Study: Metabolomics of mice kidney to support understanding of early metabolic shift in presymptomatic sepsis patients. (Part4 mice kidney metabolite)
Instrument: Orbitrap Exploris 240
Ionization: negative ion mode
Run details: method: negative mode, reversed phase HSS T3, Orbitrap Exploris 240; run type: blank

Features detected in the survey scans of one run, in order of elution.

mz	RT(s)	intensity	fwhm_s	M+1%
615.041	510	4.7e4	3	-
619.766	510	4.5e4	13	-
604.792	510	4.1e4	43	-
221.842	510	3.8e4	47	-
209.834	511	1.1e5	47	-
126.874	511	4.3e4	45	-
289.895	511	4.1e4	29	-
524.775	511	3.8e4	26	-
238.858	511	3.7e4	5	-
374.132	511	3.2e4	3	-
251.852	511	2.6e4	5	-
201.867	512	6.1e4	25	-
120.908	512	5.4e4	17	-
199.851	512	5.4e4	5	-
425.170	512	4.8e4	5	-
135.895	512	4.0e4	12	-
673.742	512	3.6e4	47	-
523.774	512	5.1e4	58	-
309.857	512	4.6e4	34	-
573.789	512	4.0e4	17	-
342.854	512	3.7e4	73	-
89.941	512	3.6e4	11	-
175.910	512	3.3e4	23	-
654.806	512	3.0e4	8	-
159.897	513	1.3e5	48	-
233.861	513	8.5e4	48	-
443.083	513	5.7e4	5	-
486.786	513	4.7e4	23	-
778.711	513	3.8e4	12	-
187.873	513	3.2e4	30	-
404.846	514	1.3e5	66	-
223.899	514	8.9e4	15	-
213.873	514	8.3e4	59	-
602.792	514	8.2e4	55	-
271.893	514	6.0e4	61	-
433.128	514	6.0e4	5	-
382.130	514	4.8e4	4	-
511.071	514	4.0e4	7	-
305.860	514	3.9e4	56	-
579.058	514	3.8e4	5	-
464.803	514	3.8e4	19	-
501.115	514	3.6e4	5	-
624.707	514	3.5e4	20	-
218.868	514	2.7e4	6	-
244.884	514	2.6e4	7	-
536.805	514	5.3e4	50	-
182.902	514	3.5e4	13	-
231.871	514	3.4e4	44	-
141.936	514	3.2e4	5	-
176.949	514	2.9e4	6	-
426.103	514	2.6e4	9	-
251.915	514	2.5e4	7	-
355.849	514	2.5e4	7	-
216.864	515	1.1e5	47	-
123.878	515	9.5e4	48	-
176.909	515	6.8e4	43	-
754.740	515	4.9e4	17	-
205.883	515	4.8e4	36	-
266.896	515	4.0e4	20	-
171.879	515	3.9e4	45	-
309.153	515	3.7e4	11	-
162.934	515	3.1e4	8	-
418.846	515	2.8e4	5	-
266.919	515	2.5e4	5	-
230.843	516	1.2e5	47	-
122.894	516	1.1e5	48	-
611.717	516	3.1e4	7	-
174.908	516	5.5e4	55	-
593.795	516	5.2e4	58	-
75.009	516	3.4e4	30	-
133.904	516	3.1e4	64	-
199.887	516	2.8e4	21	-
185.875	516	2.6e4	4	-
257.906	516	2.4e4	9	-
276.896	516	2.4e4	10	-
233.155	517	5.0e4	5	-
178.904	517	4.0e4	28	-
159.947	517	2.8e4	10	-
281.902	518	7.1e4	45	-
586.818	518	5.1e4	60	-
538.801	518	2.6e4	6	-
318.798	518	2.6e4	10	-
579.811	518	2.5e4	7	-
478.777	518	4.2e4	19	-
330.899	518	3.0e4	17	-
204.974	518	2.9e4	3	-
130.940	518	2.7e4	13	-
393.894	519	5.0e4	72	-
544.818	519	4.5e4	7	-
304.915	519	4.5e4	5	-
161.894	519	4.3e4	37	-
178.911	519	4.2e4	33	-
206.855	519	4.0e4	64	-
302.874	519	3.9e4	27	-
172.894	519	3.8e4	10	-
195.904	519	3.3e4	5	-
270.971	519	3.1e4	22	-
191.946	519	2.9e4	10	-
102.957	519	2.9e4	13	-
197.808	519	2.9e4	14	-
